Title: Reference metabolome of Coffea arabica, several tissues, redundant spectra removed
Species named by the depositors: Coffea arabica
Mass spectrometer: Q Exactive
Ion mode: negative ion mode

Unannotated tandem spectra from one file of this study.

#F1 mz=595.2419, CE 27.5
96.9600 <100>; 191.0559 <14>; 161.0243 <5>; 79.9573 <3>; 403.1765 <3>; 93.0346 <2>

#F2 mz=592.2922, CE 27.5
96.9600 <100>; 79.9573 <2>

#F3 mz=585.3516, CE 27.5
61.9883 <100>; 78.9591 <4>; 511.3488 <3>; 283.2639 <2>; 284.2667 <2>; 152.9960 <2>; 269.2482 <2>

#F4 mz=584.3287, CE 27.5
61.9883 <100>; 96.9601 <2>; 191.0562 <2>

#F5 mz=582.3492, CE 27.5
61.9883 <100>

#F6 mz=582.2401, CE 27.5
61.9883 <100>; 522.2617 <3>

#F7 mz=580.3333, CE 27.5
61.9883 <100>; 80.9651 <4>

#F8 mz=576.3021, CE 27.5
61.9883 <100>; 80.9651 <5>

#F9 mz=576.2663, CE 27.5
61.9883 <100>; 125.0244 <10>; 191.0560 <7>; 289.0719 <6>; 96.9601 <4>; 137.0243 <4>; 161.0243 <4>; 407.0767 <3>; 245.0449 <3>; 177.0195 <3>

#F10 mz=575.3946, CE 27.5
59.0138 <100>

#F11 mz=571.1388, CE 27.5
398.1062 <100>; 383.0828 <86>; 154.9808 <58>; 126.9859 <15>; 219.0119 <13>; 138.9860 <10>; 247.0063 <8>; 399.1087 <6>; 384.0865 <5>; 61.9883 <4>

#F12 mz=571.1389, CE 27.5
398.1063 <100>; 383.0829 <73>; 154.9809 <29>; 219.0119 <24>; 247.0067 <16>; 399.1087 <8>; 108.9752 <7>; 126.9857 <7>; 61.9883 <6>; 59.0137 <5>

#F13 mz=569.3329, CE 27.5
59.0138 <100>; 191.0559 <3>

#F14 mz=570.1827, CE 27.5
191.0560 <100>; 353.0871 <18>; 85.0294 <6>; 96.9602 <4>; 173.0457 <4>; 93.0345 <4>; 135.0451 <4>; 192.0595 <3>; 179.0345 <2>

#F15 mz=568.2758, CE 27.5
61.9883 <100>; 505.2828 <2>

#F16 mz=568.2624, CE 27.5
61.9883 <100>; 59.0137 <4>; 508.2216 <3>; 71.0138 <2>

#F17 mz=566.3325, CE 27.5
61.9883 <100>; 59.0137 <4>; 96.9601 <2>

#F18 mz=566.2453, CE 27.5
61.9883 <100>

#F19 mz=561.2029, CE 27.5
191.0560 <100>; 85.0295 <9>; 93.0344 <3>; 87.0086 <2>; 127.0402 <2>

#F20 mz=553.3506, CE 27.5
471.3474 <100>; 553.3510 <77>; 61.9882 <7>; 96.9601 <7>; 472.3517 <7>; 80.9651 <5>

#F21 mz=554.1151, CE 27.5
61.9883 <100>; 243.0659 <58>; 59.0138 <10>; 447.1292 <9>; 191.0559 <9>; 152.0113 <9>; 135.0086 <8>; 108.0218 <7>; 91.0188 <6>; 96.9600 <4>

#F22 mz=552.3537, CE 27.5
61.9883 <100>; 59.0138 <3>; 253.2163 <2>

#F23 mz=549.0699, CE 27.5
96.9600 <100>; 79.9573 <3>

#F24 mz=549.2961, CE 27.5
96.9600 <100>; 79.9573 <2>

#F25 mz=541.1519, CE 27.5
61.9883 <100>; 199.0354 <5>; 503.1604 <4>; 404.1068 <2>

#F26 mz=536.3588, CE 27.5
61.9883 <100>; 59.0137 <2>

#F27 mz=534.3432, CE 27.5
61.9883 <100>; 255.2328 <18>; 59.0138 <13>; 452.2781 <11>; 78.9590 <4>; 196.0372 <3>

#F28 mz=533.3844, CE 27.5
59.0138 <100>

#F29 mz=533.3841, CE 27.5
59.0138 <100>

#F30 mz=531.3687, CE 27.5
59.0138 <100>

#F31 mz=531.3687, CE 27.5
59.0138 <100>

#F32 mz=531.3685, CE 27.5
59.0138 <100>

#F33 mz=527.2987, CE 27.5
255.2327 <100>; 61.9882 <65>; 59.0138 <62>; 491.3818 <54>; 241.9462 <42>; 498.7092 <40>; 80.9652 <40>; 194.1823 <34>

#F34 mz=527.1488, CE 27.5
398.1062 <100>; 383.0828 <71>; 154.9807 <30>; 219.0118 <23>; 247.0067 <18>; 399.1088 <7>; 126.9859 <6>; 108.9753 <6>; 214.0270 <6>; 186.0321 <5>

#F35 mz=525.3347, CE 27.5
525.3343 <100>; 487.3420 <39>; 335.7063 <13>; 155.8401 <13>; 442.3089 <12>; 163.8911 <12>; 104.0275 <11>

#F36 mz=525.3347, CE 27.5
525.3344 <100>; 96.9600 <9>; 346.6779 <6>; 357.8279 <6>; 329.8231 <6>; 70.9836 <6>

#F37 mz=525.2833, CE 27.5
489.3539 <100>; 96.9599 <80>; 253.2176 <76>; 61.9882 <64>; 467.8633 <35>; 514.4854 <33>; 212.9643 <32>; 54.0741 <27>

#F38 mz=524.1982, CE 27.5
61.9883 <100>

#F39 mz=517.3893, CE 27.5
59.0138 <100>; 69.4306 <3>

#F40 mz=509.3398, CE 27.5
61.9882 <100>; 96.9600 <80>; 216.8173 <58>; 59.0139 <57>

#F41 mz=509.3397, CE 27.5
162.8389 <100>; 96.9601 <88>; 61.9882 <80>; 209.1173 <72>; 509.3466 <66>; 155.1072 <62>; 59.0136 <49>; 309.2056 <45>; 139.1132 <42>; 199.0972 <42>

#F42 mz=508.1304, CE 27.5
61.9883 <100>

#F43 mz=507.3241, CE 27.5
279.2328 <100>; 246.9005 <74>; 355.2116 <73>; 117.0762 <65>

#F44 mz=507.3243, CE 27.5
279.2326 <100>; 152.9958 <32>; 78.9590 <25>; 282.2518 <22>; 281.2487 <10>; 280.2357 <5>; 507.3215 <5>; 227.0318 <4>

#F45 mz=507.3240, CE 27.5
473.2205 <100>; 175.8876 <88>; 402.7291 <83>; 57.8909 <81>

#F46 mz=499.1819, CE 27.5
267.0718 <100>; 455.1926 <35>; 113.0227 <32>; 249.0613 <23>; 85.0278 <20>; 71.0123 <17>; 75.0072 <13>; 59.0157 <12>; 161.1332 <10>; 205.1231 <9>

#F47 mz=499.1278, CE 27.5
96.9600 <100>; 499.1277 <96>; 79.9573 <51>; 95.9523 <14>; 110.9758 <8>; 191.0556 <5>; 484.1043 <2>

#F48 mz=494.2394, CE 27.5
61.9883 <100>; 431.2430 <6>; 145.0288 <5>

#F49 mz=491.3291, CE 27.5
168.1622 <100>; 99.0708 <94>; 87.9990 <93>; 67.9176 <82>

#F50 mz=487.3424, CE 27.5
487.3423 <100>; 391.3008 <1>

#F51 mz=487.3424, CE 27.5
487.3423 <100>

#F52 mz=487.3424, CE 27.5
487.3423 <100>

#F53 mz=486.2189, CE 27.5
61.9883 <100>

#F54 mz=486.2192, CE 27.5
61.9883 <100>

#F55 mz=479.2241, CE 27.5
111.0456 <100>; 59.0145 <45>; 66.9728 <45>; 96.9598 <43>; 54.0032 <42>; 168.9811 <41>

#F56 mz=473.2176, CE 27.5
59.0138 <100>

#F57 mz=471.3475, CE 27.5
471.3475 <100>; 69.4601 <2>; 423.3282 <1>

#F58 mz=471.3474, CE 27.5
471.3476 <100>; 59.0137 <1>; 71.0162 <1>

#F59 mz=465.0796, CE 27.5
191.0559 <100>; 353.0873 <18>; 61.9883 <8>; 85.0295 <5>; 173.0453 <3>; 135.0452 <3>; 192.0591 <2>; 93.0344 <2>

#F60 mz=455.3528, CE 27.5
455.3524 <100>; 407.3314 <1>

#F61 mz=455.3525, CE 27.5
455.3525 <100>

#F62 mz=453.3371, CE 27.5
453.3369 <100>; 393.3155 <2>; 409.3454 <2>

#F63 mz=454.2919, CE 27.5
61.9883 <100>; 59.0139 <3>

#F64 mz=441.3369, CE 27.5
441.3367 <100>; 96.9600 <1>

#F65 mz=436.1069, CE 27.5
263.0745 <100>; 98.0196 <14>; 61.9882 <9>; 141.0016 <8>; 264.0778 <8>; 109.0294 <6>; 97.0117 <6>; 155.0174 <6>; 172.0200 <4>; 96.9601 <4>

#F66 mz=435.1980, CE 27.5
61.9883 <100>

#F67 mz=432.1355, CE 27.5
61.9883 <100>

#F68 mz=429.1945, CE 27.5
115.9207 <100>; 116.9286 <6>; 99.9258 <5>; 116.9208 <5>; 429.1944 <5>; 172.9545 <5>; 100.9335 <4>

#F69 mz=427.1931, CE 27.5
61.9883 <100>; 59.0138 <19>

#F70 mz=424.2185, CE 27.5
59.0138 <100>; 61.9883 <35>

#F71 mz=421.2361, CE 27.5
301.0352 <100>; 331.0457 <65>; 259.0242 <37>; 271.0245 <36>; 272.0321 <28>; 258.0165 <25>; 61.9883 <16>; 285.0404 <9>; 403.0658 <8>; 302.0379 <8>

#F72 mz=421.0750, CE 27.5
191.0559 <100>; 421.0752 <10>; 85.0294 <9>; 192.0591 <3>; 93.0346 <3>; 87.0086 <2>; 127.0400 <2>

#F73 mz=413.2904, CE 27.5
59.0138 <100>

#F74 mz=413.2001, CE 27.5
96.9601 <100>; 413.2004 <77>; 79.9574 <3>; 239.0666 <2>

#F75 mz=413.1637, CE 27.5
96.9600 <100>; 59.0138 <3>; 79.9573 <2>

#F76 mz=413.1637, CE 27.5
96.9601 <100>; 59.0138 <4>

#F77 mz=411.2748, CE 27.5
59.0137 <100>

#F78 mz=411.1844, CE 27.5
96.9601 <100>; 411.1851 <71>; 79.9572 <2>

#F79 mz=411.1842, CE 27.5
96.9601 <100>; 411.1844 <90>; 79.9574 <2>

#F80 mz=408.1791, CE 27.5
61.9883 <100>

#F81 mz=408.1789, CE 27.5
61.9883 <100>; 59.0138 <3>; 96.9602 <2>

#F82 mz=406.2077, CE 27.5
61.9883 <100>

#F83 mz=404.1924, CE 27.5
61.9883 <100>; 210.0008 <5>; 166.0116 <2>

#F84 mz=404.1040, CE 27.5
61.9883 <100>

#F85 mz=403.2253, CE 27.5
94.9249 <100>; 161.0244 <98>; 135.0452 <67>; 61.9882 <65>; 69.8781 <60>; 179.0343 <50>; 133.0291 <45>; 59.0136 <45>; 191.0559 <25>; 96.9601 <23>

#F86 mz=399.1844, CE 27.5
399.1842 <100>; 79.9574 <3>; 95.9521 <1>; 325.1471 <1>

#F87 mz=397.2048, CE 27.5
96.9601 <100>; 397.2048 <99>; 79.9574 <2>

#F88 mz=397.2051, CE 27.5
397.2050 <100>; 96.9601 <99>

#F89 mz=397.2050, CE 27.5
96.9600 <100>; 397.2053 <98>; 79.9573 <2>

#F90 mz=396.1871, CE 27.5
59.0138 <100>; 61.9883 <21>

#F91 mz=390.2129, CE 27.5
61.9883 <100>; 59.0137 <5>

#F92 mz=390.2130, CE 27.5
61.9883 <100>; 59.0137 <3>

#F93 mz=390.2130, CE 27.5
61.9883 <100>

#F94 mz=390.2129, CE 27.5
61.9882 <100>; 59.0138 <8>; 96.9599 <4>

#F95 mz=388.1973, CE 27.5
61.9883 <100>

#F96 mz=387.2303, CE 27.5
59.0138 <100>; 87.0087 <39>; 220.1979 <34>; 61.9883 <34>; 86.9915 <28>

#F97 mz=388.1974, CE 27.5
61.9883 <100>

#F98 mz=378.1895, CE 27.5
61.9883 <100>; 378.1887 <7>; 96.9601 <4>

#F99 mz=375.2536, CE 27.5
375.2535 <100>; 61.9882 <5>; 59.0137 <4>; 217.0026 <3>; 174.9925 <1>

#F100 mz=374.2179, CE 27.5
61.9883 <100>
